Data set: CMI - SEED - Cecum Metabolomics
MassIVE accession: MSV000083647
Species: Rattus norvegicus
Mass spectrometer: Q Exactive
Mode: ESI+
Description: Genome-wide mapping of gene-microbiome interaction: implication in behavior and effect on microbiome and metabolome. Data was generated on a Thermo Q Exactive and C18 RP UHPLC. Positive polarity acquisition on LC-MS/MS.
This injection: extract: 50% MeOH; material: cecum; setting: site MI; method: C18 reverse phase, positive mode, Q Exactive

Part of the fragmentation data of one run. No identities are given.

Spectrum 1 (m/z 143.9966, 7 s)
**s, over 40%** 84.960	122.019
**m, 10 to 40%** 97.007	102.970	120.023
**w, up to 10%** 78.997	102.948	120.981	121.966	125.964

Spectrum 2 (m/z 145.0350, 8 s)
**s, over 40%** 122.019
**m, 10 to 40%** 84.960	97.007	121.966
**w, up to 10%** 72.937	102.970	116.966	120.023	126.955

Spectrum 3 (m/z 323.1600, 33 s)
**s, over 40%** 323.159
**m, 10 to 40%** 70.065	84.081	223.107
**w, up to 10%** 62.005	72.081	101.059	141.920	171.157	280.153

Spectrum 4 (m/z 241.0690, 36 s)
**s, over 40%** 55.055	70.065	83.060	91.859	98.060	112.037	140.034	140.070	224.090	241.066

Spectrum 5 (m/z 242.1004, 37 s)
**s, over 40%** 242.099
**m, 10 to 40%** 83.061	86.096	153.052	197.128	224.089
**w, up to 10%** 55.055	63.074	82.065	98.096

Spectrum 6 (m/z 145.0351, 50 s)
**s, over 40%** 122.019
**m, 10 to 40%** 84.960	121.966
**w, up to 10%** 72.081	86.096	87.044	97.007	102.970	118.065	125.874

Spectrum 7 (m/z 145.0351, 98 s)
**s, over 40%** 122.019
**m, 10 to 40%** 84.960	121.966
**w, up to 10%** 67.959	97.007	102.970	104.008

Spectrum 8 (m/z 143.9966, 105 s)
**s, over 40%** 84.960	120.023
**m, 10 to 40%** 97.007	102.970	122.019
**w, up to 10%** 71.952	78.997	102.013	120.981	121.966

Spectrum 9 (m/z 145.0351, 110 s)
**s, over 40%** 122.019
**m, 10 to 40%** 84.960	121.966
**w, up to 10%** 60.987	62.930	78.997	97.008	102.970	104.009	118.065

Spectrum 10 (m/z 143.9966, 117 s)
**s, over 40%** 84.960	120.023	122.019
**m, 10 to 40%** 97.008	102.970	121.966
**w, up to 10%** 56.965	78.997	102.013	120.981

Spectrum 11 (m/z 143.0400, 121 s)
**s, over 40%** 84.960	120.023
**m, 10 to 40%** 97.008
**w, up to 10%** 60.958	60.987	72.938	78.997	102.013	102.970	119.951

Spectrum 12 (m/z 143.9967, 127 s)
**s, over 40%** 84.960	120.023	122.019
**m, 10 to 40%** 97.007	102.970	121.966
**w, up to 10%** 60.987	78.997	102.013	120.980

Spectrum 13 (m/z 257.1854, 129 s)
**s, over 40%** 257.186
**m, 10 to 40%** 140.068
**w, up to 10%** 199.219	221.096

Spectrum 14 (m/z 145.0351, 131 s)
**s, over 40%** 122.019
**m, 10 to 40%** 84.960	121.966
**w, up to 10%** 62.929	78.997	97.008	102.970	103.956	104.008	120.023

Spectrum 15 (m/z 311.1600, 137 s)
**s, over 40%** 311.158
**m, 10 to 40%** 211.107
**w, up to 10%** 55.055	84.081	101.059	203.891

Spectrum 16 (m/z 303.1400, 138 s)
**s, over 40%** 303.135
**m, 10 to 40%** 84.081	118.050
**w, up to 10%** 78.960	102.055	193.812	246.982

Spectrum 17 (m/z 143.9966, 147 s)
**s, over 40%** 84.960	120.023	122.019
**m, 10 to 40%** 97.007	102.970	121.966
**w, up to 10%** 78.997	102.013	120.964	120.980

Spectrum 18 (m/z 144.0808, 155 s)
**s, over 40%** 84.960	122.019
**m, 10 to 40%** 97.008	102.970	120.023	121.966	144.080
**w, up to 10%** 62.929	104.008	120.981

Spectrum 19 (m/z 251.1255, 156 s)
**s, over 40%** 251.125
**w, up to 10%** 55.055	95.969

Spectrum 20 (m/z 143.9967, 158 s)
**s, over 40%** 84.960	120.023	122.019
**m, 10 to 40%** 97.007	102.970	121.966
**w, up to 10%** 62.930	78.997	102.013	120.965

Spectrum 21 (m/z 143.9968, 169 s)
**s, over 40%** 84.960	120.023	122.019
**m, 10 to 40%** 97.008	102.970	121.966
**w, up to 10%** 78.997	102.013	117.070	120.981

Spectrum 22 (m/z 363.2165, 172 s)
**s, over 40%** 85.065	145.101	199.148	281.189	317.210	327.196	345.205	363.220
**m, 10 to 40%** 201.163	299.198

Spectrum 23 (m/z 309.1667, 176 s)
**s, over 40%** 309.168
**w, up to 10%** 55.054	59.014	68.085	84.081	127.103	154.020	306.339

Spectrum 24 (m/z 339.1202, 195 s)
**s, over 40%** 339.120
**w, up to 10%** 259.266

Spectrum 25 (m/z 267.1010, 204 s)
**s, over 40%** 267.098
**m, 10 to 40%** 107.049	221.096	225.090	249.091	249.147
**w, up to 10%** 148.919	164.072	207.080	260.283

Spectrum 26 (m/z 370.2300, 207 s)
**s, over 40%** 370.227
**m, 10 to 40%** 72.076	159.874	305.276

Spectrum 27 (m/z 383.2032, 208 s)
**s, over 40%** 383.204
**m, 10 to 40%** 226.046
**w, up to 10%** 59.937	96.018	180.102	238.109	246.270	304.684

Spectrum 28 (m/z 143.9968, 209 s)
**s, over 40%** 84.960	120.023	121.966	122.019
**m, 10 to 40%** 62.929	97.008	102.970
**w, up to 10%** 78.997	79.018	102.013

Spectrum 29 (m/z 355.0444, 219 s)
**s, over 40%** 355.044
**w, up to 10%** 150.966	163.891	331.806

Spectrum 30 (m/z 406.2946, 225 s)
**s, over 40%** 406.298
**m, 10 to 40%** 388.286
**w, up to 10%** 95.086	109.066	117.046	233.152	303.191	353.248

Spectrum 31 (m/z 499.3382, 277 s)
**s, over 40%** 499.339
**m, 10 to 40%** 142.026
**w, up to 10%** 232.119	480.662

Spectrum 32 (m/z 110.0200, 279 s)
**s, over 40%** 87.004
**m, 10 to 40%** 67.055	77.999
**w, up to 10%** 69.045	72.938	81.070	83.060	90.948	93.045	96.009

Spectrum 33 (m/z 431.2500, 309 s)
**s, over 40%** 431.245
**m, 10 to 40%** 230.984	413.268	414.299
**w, up to 10%** 91.054	91.998	356.871

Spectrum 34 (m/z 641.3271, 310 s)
**s, over 40%** 224.066	337.149
**m, 10 to 40%** 212.065	315.168	349.151
**w, up to 10%** 65.982	225.069	338.152

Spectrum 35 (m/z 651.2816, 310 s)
**s, over 40%** 180.102	365.116
**m, 10 to 40%** 333.127	347.108	359.105
**w, up to 10%** 53.064	119.881	445.091

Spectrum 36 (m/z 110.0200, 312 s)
**s, over 40%** 87.004
**m, 10 to 40%** 67.054	77.999
**w, up to 10%** 55.055	72.938	81.070	86.007	88.005	90.948	96.009

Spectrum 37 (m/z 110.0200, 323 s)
**s, over 40%** 87.004
**m, 10 to 40%** 77.999
**w, up to 10%** 67.054	69.045	72.937	81.070	86.006	90.948	96.009

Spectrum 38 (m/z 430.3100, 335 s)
**s, over 40%** 75.026	430.313
**m, 10 to 40%** 92.053
**w, up to 10%** 95.085	107.086	147.116	174.095	201.164	215.179	243.174

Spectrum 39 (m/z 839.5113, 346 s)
**s, over 40%** 411.197	429.208
**m, 10 to 40%** 409.184	412.202	427.194
**w, up to 10%** 295.175	411.246	430.213	497.272	605.960

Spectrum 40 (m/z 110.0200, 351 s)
**s, over 40%** 87.004
**m, 10 to 40%** 67.054	77.999
**w, up to 10%** 69.045	72.937	81.070	86.006	88.004	90.948	96.009

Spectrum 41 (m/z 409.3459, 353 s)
**s, over 40%** 95.085	107.086	109.101	119.086	121.101	133.101	201.163	409.349
**m, 10 to 40%** 81.070	159.116

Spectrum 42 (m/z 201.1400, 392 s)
**s, over 40%** 201.138
**w, up to 10%** 58.891	100.136	145.100	152.911

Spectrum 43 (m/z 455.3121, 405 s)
**s, over 40%** 455.311
**m, 10 to 40%** 433.262	451.272
**w, up to 10%** 70.065	336.815	365.233

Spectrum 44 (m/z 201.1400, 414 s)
**s, over 40%** 201.138
**w, up to 10%** 60.020	68.086	74.941	75.010	75.949	125.162	145.101	186.115	195.221

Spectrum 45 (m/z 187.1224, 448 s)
**s, over 40%** 187.123
**m, 10 to 40%** 88.022	122.964	145.101
**w, up to 10%** 62.970	82.979

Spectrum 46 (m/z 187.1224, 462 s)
**s, over 40%** 187.123
**m, 10 to 40%** 88.021	122.964
**w, up to 10%** 85.920	112.118	131.086	145.101

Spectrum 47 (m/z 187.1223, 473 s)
**s, over 40%** 187.123
**m, 10 to 40%** 88.021	122.964
**w, up to 10%** 83.086	87.953	108.870	145.980

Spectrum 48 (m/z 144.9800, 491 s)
**s, over 40%** 121.966
**m, 10 to 40%** 62.929	103.955
**w, up to 10%** 120.965	144.982

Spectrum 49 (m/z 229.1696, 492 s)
**s, over 40%** 229.170
**m, 10 to 40%** 228.174	228.232
**w, up to 10%** 229.147

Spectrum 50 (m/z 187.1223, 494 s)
**s, over 40%** 187.122
**m, 10 to 40%** 88.021	122.964
**w, up to 10%** 58.895	83.085

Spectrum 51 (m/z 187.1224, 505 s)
**s, over 40%** 187.122
**m, 10 to 40%** 88.021	122.964
**w, up to 10%** 83.085	138.170	145.981	146.069

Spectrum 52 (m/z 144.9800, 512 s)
**s, over 40%** 121.966
**m, 10 to 40%** 62.929	103.955
**w, up to 10%** 120.965	122.970	144.982

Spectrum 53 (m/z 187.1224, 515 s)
**s, over 40%** 187.122
**m, 10 to 40%** 122.964
**w, up to 10%** 62.896	83.085	88.021	103.903	145.981	150.033

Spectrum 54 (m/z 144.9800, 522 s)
**s, over 40%** 121.966
**m, 10 to 40%** 62.929	103.955
**w, up to 10%** 120.965	122.970	144.982

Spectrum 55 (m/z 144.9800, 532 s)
**s, over 40%** 121.966
**m, 10 to 40%** 62.929	103.955
**w, up to 10%** 120.965	122.970	131.962	144.982

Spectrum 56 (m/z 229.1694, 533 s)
**s, over 40%** 229.170
**m, 10 to 40%** 228.176
**w, up to 10%** 228.233	229.108	229.146

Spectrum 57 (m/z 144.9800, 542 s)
**s, over 40%** 121.966
**m, 10 to 40%** 62.929	103.955
**w, up to 10%** 120.965	144.982

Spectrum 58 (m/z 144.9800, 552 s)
**s, over 40%** 121.966
**m, 10 to 40%** 62.929	103.955
**w, up to 10%** 120.965	144.982

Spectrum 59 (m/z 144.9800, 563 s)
**s, over 40%** 121.966
**m, 10 to 40%** 62.929	103.955
**w, up to 10%** 144.982

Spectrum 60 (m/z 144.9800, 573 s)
**s, over 40%** 121.966
**m, 10 to 40%** 62.929	103.955
**w, up to 10%** 120.965	144.982

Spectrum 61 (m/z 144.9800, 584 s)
**s, over 40%** 121.966
**m, 10 to 40%** 62.929	103.955
**w, up to 10%** 120.965	144.982

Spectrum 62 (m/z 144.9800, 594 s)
**s, over 40%** 121.966
**m, 10 to 40%** 62.929	103.955
**w, up to 10%** 144.982

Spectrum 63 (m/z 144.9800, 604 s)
**s, over 40%** 121.966
**m, 10 to 40%** 62.929	103.955
**w, up to 10%** 144.982

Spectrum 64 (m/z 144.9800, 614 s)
**s, over 40%** 121.966
**m, 10 to 40%** 62.929	103.955
**w, up to 10%** 122.970	144.982

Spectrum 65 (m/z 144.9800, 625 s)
**s, over 40%** 121.966
**m, 10 to 40%** 62.929	103.956
**w, up to 10%** 120.965	144.982

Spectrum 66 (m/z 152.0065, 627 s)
**s, over 40%** 88.004	97.009
**m, 10 to 40%** 55.950	69.960	109.076	111.020	141.895

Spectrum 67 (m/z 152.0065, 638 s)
**s, over 40%** 88.004	97.009
**m, 10 to 40%** 89.002	111.020	115.964	133.974	138.979
**w, up to 10%** 68.050	100.014	139.933

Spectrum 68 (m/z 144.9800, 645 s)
**s, over 40%** 121.966
**m, 10 to 40%** 62.929	103.956
**w, up to 10%** 101.951	144.982

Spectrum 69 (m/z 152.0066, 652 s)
**s, over 40%** 88.004
**m, 10 to 40%** 64.958	66.011	97.009	100.014	111.021	115.964

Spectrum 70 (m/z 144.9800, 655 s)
**s, over 40%** 121.966
**m, 10 to 40%** 62.929	103.956
**w, up to 10%** 59.086	99.963	120.965	121.872	144.982

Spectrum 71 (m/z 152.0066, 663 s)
**s, over 40%** 88.004
**m, 10 to 40%** 78.004	78.089	89.002	97.009	100.014
**w, up to 10%** 50.952	53.047	79.883

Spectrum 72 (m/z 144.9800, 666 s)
**s, over 40%** 121.966
**m, 10 to 40%** 62.929	103.956
**w, up to 10%** 144.982

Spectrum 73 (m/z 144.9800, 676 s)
**s, over 40%** 121.966
**m, 10 to 40%** 62.929	103.955
**w, up to 10%** 50.995	122.964	144.982

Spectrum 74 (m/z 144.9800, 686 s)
**s, over 40%** 121.966
**m, 10 to 40%** 62.929	103.955
**w, up to 10%** 120.965	144.982

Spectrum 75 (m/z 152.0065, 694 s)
**s, over 40%** 88.004	97.010
**m, 10 to 40%** 89.002	115.965	138.981
**w, up to 10%** 64.943	91.071	100.014	126.969	138.863

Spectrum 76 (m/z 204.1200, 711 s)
**s, over 40%** 113.964
**m, 10 to 40%** 112.967	131.974
**w, up to 10%** 71.940	72.937	90.948	122.071	130.977	154.990	163.098

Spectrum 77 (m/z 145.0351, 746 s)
**s, over 40%** 122.019
**m, 10 to 40%** 84.960	121.966
**w, up to 10%** 62.929	78.997	86.973	97.008	104.009	126.955
